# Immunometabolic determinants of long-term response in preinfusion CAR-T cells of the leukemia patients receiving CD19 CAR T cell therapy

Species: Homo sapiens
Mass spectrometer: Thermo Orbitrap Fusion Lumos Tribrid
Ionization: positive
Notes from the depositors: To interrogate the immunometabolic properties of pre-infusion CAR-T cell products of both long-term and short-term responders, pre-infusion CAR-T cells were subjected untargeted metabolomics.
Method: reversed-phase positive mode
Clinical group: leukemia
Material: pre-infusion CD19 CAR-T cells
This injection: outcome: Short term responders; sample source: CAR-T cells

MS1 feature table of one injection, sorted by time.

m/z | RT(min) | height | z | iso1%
167.1066 | 1.04 | 4.2e5 | - | -
197.0656 | 1.04 | 4.1e5 | - | -
113.0596 | 1.04 | 4.1e5 | - | -
169.1222 | 1.04 | 3.5e5 | - | -
169.0858 | 1.04 | 3.5e5 | - | -
141.0546 | 1.04 | 3.4e5 | - | -
718.9944 | 1.04 | 3.2e5 | - | -
129.0910 | 1.04 | 2.8e5 | - | -
142.0499 | 1.04 | 2.6e5 | - | -
1023.0917 | 1.04 | 2.6e5 | - | -
159.0764 | 1.04 | 2.4e5 | - | -
458.8609 | 1.04 | 2.3e5 | - | -
211.1329 | 1.04 | 2.2e5 | - | -
166.0532 | 1.04 | 2.0e5 | - | -
338.9019 | 1.04 | 1.7e5 | - | -
128.0342 | 1.04 | 1.5e5 | - | -
115.0389 | 1.05 | 8.6e5 | - | -
124.0393 | 1.05 | 7.3e5 | - | -
183.0530 | 1.05 | 7.0e5 | - | -
125.0363 | 1.05 | 5.9e5 | - | -
115.0501 | 1.05 | 5.3e5 | - | -
181.1588 | 1.05 | 3.6e5 | - | -
346.0414 | 1.05 | 3.2e5 | - | -
111.0804 | 1.05 | 3.0e5 | - | -
958.9119 | 1.05 | 3.0e5 | - | -
176.1394 | 1.05 | 3.0e5 | - | -
980.8933 | 1.05 | 3.0e5 | - | -
143.0339 | 1.05 | 2.9e5 | - | -
167.0703 | 1.05 | 2.2e5 | - | -
219.0476 | 1.05 | 2.0e5 | - | -
137.0708 | 1.05 | 1.9e5 | - | -
341.1076 | 1.05 | 1.8e5 | - | -
167.0554 | 1.06 | 1.1e6 | - | -
139.0753 | 1.06 | 5.5e5 | - | -
447.0679 | 1.06 | 5.1e5 | - | -
171.1379 | 1.06 | 4.4e5 | - | -
131.0814 | 1.06 | 4.4e5 | - | -
324.0591 | 1.06 | 3.1e5 | - | -
157.0859 | 1.06 | 3.0e5 | - | -
155.0703 | 1.06 | 3.0e5 | - | -
140.0341 | 1.06 | 2.0e5 | - | -
163.0753 | 1.06 | 2.0e5 | - | -
938.6942 | 1.06 | 2.0e5 | - | -
131.0451 | 1.06 | 1.6e5 | - | -
199.1693 | 1.07 | 1.5e6 | - | -
363.0899 | 1.07 | 6.4e5 | 1 | 22
131.0523 | 1.07 | 5.6e5 | - | -
169.0346 | 1.07 | 4.0e5 | - | -
155.1067 | 1.07 | 3.5e5 | - | -
113.0232 | 1.07 | 3.3e5 | - | -
197.1173 | 1.07 | 2.0e5 | - | -
165.1637 | 1.07 | 1.7e5 | - | -
129.0730 | 1.07 | 1.5e5 | - | -
167.0485 | 1.08 | 4.9e5 | - | -
151.0242 | 1.09 | 4.7e5 | - | -
489.1148 | 1.09 | 3.6e5 | - | -
151.0754 | 1.09 | 2.9e5 | - | -
139.0389 | 1.09 | 2.0e5 | - | -
181.0861 | 1.09 | 1.7e5 | - | -
127.0726 | 1.10 | 1.2e6 | - | -
137.1324 | 1.10 | 1.2e6 | - | -
129.0658 | 1.10 | 7.1e5 | - | -
109.1011 | 1.10 | 5.8e5 | - | -
138.0548 | 1.10 | 3.4e5 | - | -
157.0607 | 1.10 | 3.2e5 | - | -
143.0703 | 1.10 | 3.1e5 | - | -
137.0960 | 1.10 | 2.7e5 | - | -
165.0909 | 1.10 | 2.6e5 | - | -
181.1224 | 1.10 | 2.6e5 | - | -
257.1932 | 1.10 | 2.4e5 | - | -
200.1727 | 1.10 | 2.3e5 | - | -
171.1014 | 1.10 | 2.3e5 | - | -
504.1802 | 1.10 | 2.0e5 | - | -
150.0445 | 1.10 | 2.0e5 | - | -
286.0095 | 1.10 | 1.8e5 | - | -
277.1798 | 1.10 | 1.6e5 | - | -
177.1274 | 1.10 | 1.5e5 | - | -
431.0861 | 1.10 | 1.5e5 | - | -
116.0705 | 1.11 | 5.0e5 | - | -
135.1168 | 1.11 | 4.0e5 | - | -
121.1012 | 1.11 | 2.8e5 | - | -
280.8473 | 1.11 | 2.8e5 | - | -
282.8442 | 1.11 | 2.3e5 | - | -
482.1981 | 1.11 | 2.2e5 | - | -
340.8028 | 1.11 | 1.8e5 | - | -
185.1173 | 1.11 | 1.7e5 | - | -
300.8628 | 1.11 | 1.6e5 | - | -
221.0845 | 1.11 | 1.5e5 | - | -
114.0549 | 1.12 | 6.6e5 | 1 | 16
171.0763 | 1.12 | 5.0e5 | - | -
151.1118 | 1.12 | 2.5e5 | - | -
122.0600 | 1.12 | 1.9e5 | - | -
666.7475 | 1.12 | 1.8e5 | - | -
786.7051 | 1.12 | 1.7e5 | - | -
338.8058 | 1.12 | 1.6e5 | - | -
146.1176 | 1.13 | 6.0e5 | - | -
342.8475 | 1.13 | 5.8e5 | - | -
188.1031 | 1.13 | 5.7e5 | - | -
178.2833 | 1.13 | 3.6e5 | - | -
135.0804 | 1.13 | 2.1e5 | - | -
332.0955 | 1.13 | 2.1e5 | - | -
140.0704 | 1.13 | 2.0e5 | - | -
1054.3412 | 1.13 | 1.6e5 | - | -
341.0523 | 1.13 | 1.6e5 | - | -
125.0363 | 1.14 | 5.2e5 | - | -
139.1117 | 1.14 | 4.3e5 | - | -
185.1537 | 1.14 | 4.1e5 | - | -
157.1223 | 1.14 | 3.1e5 | - | -
203.1502 | 1.14 | 2.7e5 | - | -
127.0753 | 1.15 | 3.9e5 | - | -
449.0772 | 1.15 | 3.8e5 | - | -
193.9301 | 1.15 | 3.3e5 | - | -
135.0440 | 1.15 | 2.9e5 | - | -
589.0443 | 1.15 | 2.6e5 | - | -
204.0437 | 1.15 | 2.2e5 | - | -
611.0260 | 1.15 | 2.2e5 | - | -
109.0647 | 1.15 | 2.1e5 | - | -
196.9326 | 1.15 | 1.9e5 | - | -
120.0556 | 1.15 | 1.6e5 | - | -
238.9280 | 1.15 | 1.6e5 | - | -
174.0761 | 1.15 | 1.5e5 | - | -
137.1324 | 1.16 | 9.9e5 | - | -
214.0512 | 1.16 | 6.5e5 | - | -
123.1168 | 1.16 | 3.6e5 | - | -
172.9522 | 1.16 | 2.8e5 | - | -
167.1430 | 1.16 | 2.2e5 | - | -
255.1775 | 1.16 | 2.1e5 | - | -
154.0499 | 1.16 | 1.8e5 | - | -
471.0590 | 1.16 | 1.8e5 | - | -
154.9417 | 1.16 | 1.7e5 | - | -
405.0091 | 1.16 | 1.6e5 | - | -
215.9116 | 1.17 | 2.5e5 | - | -
141.1273 | 1.17 | 2.0e5 | - | -
390.1121 | 1.17 | 1.5e5 | - | -
130.0498 | 1.18 | 7.9e5 | - | -
335.0949 | 1.18 | 5.8e5 | - | -
393.0833 | 1.19 | 9.9e5 | 1 | 37
185.1901 | 1.19 | 3.5e5 | - | -
183.1017 | 1.19 | 2.5e5 | - | -
178.0717 | 1.19 | 1.7e5 | - | -
134.0270 | 1.20 | 6.6e5 | - | -
183.1745 | 1.20 | 3.5e5 | - | -
487.9821 | 1.20 | 3.4e5 | - | -
213.1485 | 1.20 | 2.4e5 | - | -
184.9696 | 1.20 | 1.6e5 | - | -
127.0389 | 1.21 | 1.2e6 | 1 | 12
368.0230 | 1.21 | 5.8e5 | - | -
161.0920 | 1.21 | 3.4e5 | - | -
155.0539 | 1.21 | 2.9e5 | - | -
724.9818 | 1.21 | 2.7e5 | - | -
144.0767 | 1.21 | 1.9e5 | - | -
103.0865 | 1.21 | 1.6e5 | - | -
112.0505 | 1.22 | 8.9e5 | - | -
261.0371 | 1.22 | 7.5e5 | - | -
113.1072 | 1.22 | 6.4e5 | - | -
115.0865 | 1.22 | 5.2e5 | - | -
479.0473 | 1.22 | 5.1e5 | - | -
947.1378 | 1.22 | 4.9e5 | - | -
688.1571 | 1.22 | 4.7e5 | - | -
178.2859 | 1.22 | 4.3e5 | - | -
198.0874 | 1.22 | 3.8e5 | - | -
710.1394 | 1.22 | 3.4e5 | - | -
143.1067 | 1.22 | 2.9e5 | - | -
543.0232 | 1.22 | 2.9e5 | - | -
369.0289 | 1.22 | 2.6e5 | - | -
397.0419 | 1.22 | 2.0e5 | - | -
310.1141 | 1.22 | 1.7e5 | - | -
144.1019 | 1.22 | 1.5e5 | - | -
827.1803 | 1.23 | 1.1e6 | 1 | 31
343.1236 | 1.23 | 1.0e6 | - | -
145.0496 | 1.23 | 1.0e6 | - | -
765.1798 | 1.23 | 8.5e5 | - | -
605.0232 | 1.23 | 8.2e5 | - | -
388.1814 | 1.23 | 6.8e5 | - | -
603.2043 | 1.23 | 6.7e5 | - | -
275.9927 | 1.23 | 6.4e5 | - | -
495.0198 | 1.23 | 5.6e5 | - | -
200.0443 | 1.23 | 5.4e5 | - | -
427.0758 | 1.23 | 5.1e5 | - | -
666.1756 | 1.23 | 4.7e5 | 1 | 33
342.1396 | 1.23 | 4.6e5 | - | -
289.0919 | 1.23 | 4.5e5 | - | -
362.0977 | 1.23 | 4.5e5 | - | -
127.0502 | 1.23 | 3.5e5 | - | -
433.0196 | 1.23 | 3.4e5 | - | -
191.0389 | 1.23 | 3.4e5 | - | -
396.0348 | 1.23 | 3.1e5 | - | -
109.0284 | 1.23 | 3.1e5 | - | -
163.1481 | 1.23 | 3.0e5 | - | -
431.0721 | 1.23 | 2.9e5 | - | -
180.0868 | 1.23 | 2.8e5 | - | -
387.0403 | 1.23 | 2.7e5 | - | -
411.0981 | 1.23 | 2.6e5 | - | -
163.0600 | 1.23 | 2.6e5 | - | -
367.0820 | 1.23 | 2.6e5 | - | -
501.0382 | 1.23 | 2.5e5 | - | -
198.0972 | 1.23 | 2.4e5 | - | -
160.0604 | 1.23 | 2.3e5 | - | -
463.0696 | 1.23 | 1.7e5 | - | -
259.0812 | 1.23 | 1.7e5 | - | -
211.5521 | 1.23 | 1.7e5 | - | -
221.1515 | 1.23 | 1.7e5 | - | -
177.0398 | 1.23 | 1.6e5 | - | -
307.1030 | 1.23 | 1.6e5 | - | -
134.1175 | 1.23 | 1.5e5 | - | -
139.9821 | 1.24 | 5.4e5 | - | -
149.1326 | 1.24 | 2.4e5 | - | -
559.0952 | 1.24 | 2.0e5 | - | -
175.1077 | 1.24 | 1.6e5 | - | -
630.0707 | 1.26 | 8.6e5 | 1 | 19
226.0425 | 1.26 | 3.1e5 | - | -
204.0865 | 1.26 | 2.2e5 | - | -
274.0923 | 1.26 | 2.1e5 | - | -
228.0218 | 1.26 | 1.6e5 | - | -
113.9636 | 1.27 | 6.6e5 | - | -
652.0527 | 1.27 | 5.7e5 | 1 | 27
608.0890 | 1.27 | 5.3e5 | - | -
174.0331 | 1.27 | 4.1e5 | - | -
549.9717 | 1.27 | 3.3e5 | - | -
426.9912 | 1.27 | 2.7e5 | - | -
577.9669 | 1.27 | 2.5e5 | - | -
152.0474 | 1.27 | 1.6e5 | - | -
674.0346 | 1.28 | 2.2e5 | - | -
140.0704 | 1.28 | 1.7e5 | - | -
262.9070 | 1.29 | 7.4e5 | - | -
159.9691 | 1.29 | 5.9e5 | - | -
125.0961 | 1.29 | 3.4e5 | - | -
176.9720 | 1.29 | 2.9e5 | - | -
143.9968 | 1.29 | 2.8e5 | - | -
382.8657 | 1.30 | 6.0e5 | - | -
404.8480 | 1.30 | 2.2e5 | - | -
284.8888 | 1.30 | 1.8e5 | - | -
259.2453 | 1.31 | 4.2e5 | - | -
172.9770 | 1.31 | 3.2e5 | - | -
604.0432 | 1.31 | 3.0e5 | 1 | 24
149.9611 | 1.31 | 2.1e5 | - | -
144.9975 | 1.31 | 1.8e5 | - | -
154.9819 | 1.31 | 1.6e5 | - | -
342.8474 | 1.31 | 1.6e5 | - | -
153.9979 | 1.32 | 2.3e5 | - | -
168.0134 | 1.32 | 1.6e5 | - | -
622.7832 | 1.32 | 1.5e5 | - | -
582.0609 | 1.33 | 9.0e5 | 1 | 18
127.0753 | 1.33 | 3.4e5 | - | -
473.4417 | 1.33 | 2.7e5 | - | -
502.8250 | 1.33 | 1.9e5 | - | -
371.1368 | 1.33 | 1.6e5 | - | -
112.0756 | 1.33 | 1.5e5 | - | -
138.0549 | 1.34 | 3.3e5 | - | -
157.0107 | 1.36 | 5.8e5 | - | -
178.9928 | 1.36 | 2.5e5 | - | -
145.0608 | 1.36 | 1.9e5 | - | -
610.1840 | 1.36 | 1.9e5 | - | -
113.0345 | 1.37 | 8.1e5 | - | -
125.0363 | 1.37 | 5.5e5 | - | -
113.0709 | 1.38 | 4.2e5 | - | -
130.9818 | 1.38 | 3.1e5 | - | -
138.0661 | 1.38 | 1.9e5 | - | -
141.0658 | 1.39 | 9.3e5 | - | -
135.9453 | 1.39 | 6.9e5 | - | -
113.1072 | 1.40 | 6.6e5 | - | -
163.9402 | 1.41 | 5.5e5 | - | -
249.1082 | 1.42 | 4.8e5 | - | -
113.9636 | 1.43 | 7.0e5 | - | -
178.2863 | 1.43 | 2.7e5 | - | -
369.0074 | 1.44 | 1.0e6 | - | -
118.9426 | 1.44 | 7.2e5 | - | -
174.0386 | 1.44 | 4.5e5 | - | -
608.9246 | 1.44 | 2.1e5 | - | -
147.1129 | 1.44 | 2.0e5 | - | -
172.1080 | 1.44 | 1.7e5 | - | -
137.1324 | 1.45 | 1.1e6 | - | -
671.0609 | 1.45 | 5.3e5 | - | -
466.9841 | 1.45 | 3.9e5 | - | -
488.9661 | 1.45 | 3.6e5 | - | -
649.0791 | 1.45 | 3.5e5 | - | -
693.0420 | 1.45 | 3.0e5 | - | -
586.9425 | 1.45 | 2.4e5 | - | -
445.0022 | 1.45 | 1.9e5 | - | -
177.9563 | 1.45 | 1.8e5 | - | -
378.9622 | 1.45 | 1.7e5 | - | -
391.1091 | 1.45 | 1.6e5 | - | -
381.0004 | 1.45 | 1.5e5 | - | -
277.1031 | 1.46 | 9.7e5 | - | -
126.0549 | 1.46 | 5.3e5 | - | -
246.2329 | 1.46 | 4.3e5 | - | -
136.9531 | 1.46 | 2.8e5 | - | -
135.9453 | 1.47 | 1.0e6 | - | -
113.0345 | 1.47 | 8.3e5 | - | -
127.0751 | 1.47 | 3.2e5 | - | -
178.2832 | 1.48 | 4.0e5 | - | -
338.1449 | 1.48 | 2.9e5 | - | -
450.1724 | 1.49 | 7.8e5 | - | -
112.0504 | 1.49 | 4.8e5 | - | -
254.0886 | 1.49 | 3.0e5 | - | -
266.0747 | 1.49 | 3.0e5 | - | -
244.0930 | 1.49 | 2.6e5 | - | -
170.1003 | 1.50 | 1.1e6 | - | -
191.0485 | 1.50 | 7.5e5 | - | -
317.2118 | 1.50 | 2.8e5 | - | -
164.0924 | 1.50 | 2.1e5 | - | -
276.0703 | 1.50 | 2.1e5 | - | -
290.0594 | 1.50 | 1.5e5 | - | -
210.0887 | 1.51 | 2.6e5 | - | -
484.2475 | 1.51 | 2.3e5 | - | -
140.0705 | 1.51 | 2.3e5 | - | -
202.0888 | 1.51 | 2.1e5 | - | -
226.0605 | 1.51 | 1.9e5 | - | -
137.1324 | 1.52 | 1.1e6 | - | -
123.1168 | 1.52 | 3.2e5 | - | -
227.0398 | 1.52 | 2.2e5 | - | -
183.1381 | 1.52 | 2.2e5 | - | -
149.0598 | 1.52 | 1.9e5 | - | -
201.0695 | 1.52 | 1.6e5 | - | -
146.1175 | 1.52 | 1.5e5 | - | -
484.1168 | 1.53 | 9.4e5 | - | -
242.5621 | 1.53 | 6.0e5 | - | -
113.9636 | 1.53 | 5.2e5 | - | -
178.2853 | 1.53 | 5.1e5 | - | -
341.0181 | 1.53 | 1.8e5 | - | -
202.0871 | 1.53 | 1.6e5 | - | -
392.0344 | 1.54 | 1.0e6 | - | -
124.0393 | 1.54 | 7.2e5 | - | -
125.0365 | 1.54 | 5.1e5 | - | -
162.0760 | 1.54 | 3.8e5 | - | -
499.9665 | 1.54 | 3.3e5 | - | -
490.0119 | 1.54 | 3.2e5 | - | -
224.0682 | 1.54 | 3.1e5 | - | -
201.1234 | 1.54 | 2.4e5 | - | -
140.0704 | 1.54 | 1.7e5 | - | -
431.0859 | 1.54 | 1.7e5 | - | -
227.2191 | 1.55 | 1.4e6 | - | -
717.1152 | 1.55 | 1.4e6 | - | -
1042.1954 | 1.55 | 5.2e5 | - | -
446.9874 | 1.55 | 3.5e5 | - | -
428.0083 | 1.55 | 2.5e5 | - | -
358.1043 | 1.55 | 2.4e5 | - | -
401.9892 | 1.55 | 2.3e5 | - | -
749.0511 | 1.55 | 2.1e5 | - | -
404.0278 | 1.55 | 2.0e5 | - | -
437.9663 | 1.55 | 2.0e5 | - | -
386.0271 | 1.55 | 1.9e5 | - | -
174.1488 | 1.56 | 1.0e6 | - | -
157.0971 | 1.56 | 1.0e6 | - | -
696.1174 | 1.56 | 8.7e5 | - | -
332.5621 | 1.56 | 7.4e5 | 2 | 48
664.1163 | 1.56 | 6.9e5 | 1 | 44
173.0920 | 1.56 | 4.7e5 | - | -
168.0655 | 1.56 | 3.0e5 | - | -
150.0549 | 1.56 | 3.0e5 | - | -
542.0687 | 1.56 | 2.9e5 | - | -
119.0352 | 1.56 | 2.8e5 | - | -
229.0254 | 1.56 | 2.6e5 | - | -
153.0407 | 1.56 | 2.1e5 | - | -
183.0765 | 1.56 | 1.9e5 | - | -
179.0705 | 1.56 | 1.8e5 | - | -
174.9915 | 1.56 | 1.7e5 | - | -
130.0862 | 1.56 | 1.5e5 | - | -
130.0498 | 1.57 | 7.7e5 | - | -
115.0501 | 1.57 | 5.9e5 | - | -
262.1750 | 1.57 | 3.8e5 | - | -
727.1230 | 1.57 | 3.1e5 | - | -
179.0487 | 1.57 | 2.1e5 | - | -
156.1383 | 1.57 | 1.6e5 | - | -
386.0472 | 1.57 | 1.3e6 | - | -
371.0365 | 1.57 | 6.7e5 | - | -
113.1072 | 1.57 | 5.5e5 | - | -
718.0972 | 1.57 | 2.2e5 | - | -
150.0584 | 1.58 | 1.0e6 | - | -
102.1277 | 1.58 | 8.7e5 | - | -
295.0664 | 1.58 | 5.1e5 | - | -
133.0317 | 1.58 | 4.2e5 | - | -
175.0017 | 1.58 | 3.2e5 | - | -
138.0427 | 1.58 | 2.5e5 | - | -
408.0291 | 1.58 | 1.7e5 | - | -
139.9820 | 1.59 | 8.2e5 | - | -
270.2423 | 1.59 | 2.1e5 | - | -
113.9636 | 1.61 | 9.5e5 | - | -
128.9507 | 1.61 | 3.8e5 | - | -
145.0972 | 1.61 | 2.9e5 | - | -
164.9299 | 1.62 | 1.6e5 | - | -
116.0526 | 1.63 | 2.3e5 | - | -
139.9821 | 1.65 | 1.0e6 | - | -
113.9636 | 1.65 | 9.0e5 | - | -
182.9853 | 1.65 | 3.3e5 | - | -
120.0236 | 1.65 | 2.7e5 | - | -
114.9713 | 1.65 | 1.9e5 | - | -
122.0193 | 1.65 | 1.9e5 | - | -
167.9770 | 1.65 | 1.6e5 | - | -
140.0702 | 1.65 | 1.5e5 | - | -
130.0079 | 1.66 | 4.6e5 | - | -
186.9564 | 1.66 | 4.3e5 | - | -
130.9663 | 1.66 | 2.7e5 | - | -
110.0086 | 1.66 | 1.6e5 | - | -
137.9868 | 1.66 | 1.5e5 | - | -
158.0028 | 1.67 | 5.9e5 | - | -
132.0364 | 1.67 | 3.0e5 | - | -
128.0192 | 1.67 | 3.0e5 | - | -
131.0304 | 1.68 | 5.2e5 | - | -
332.9832 | 1.68 | 2.0e5 | - | -
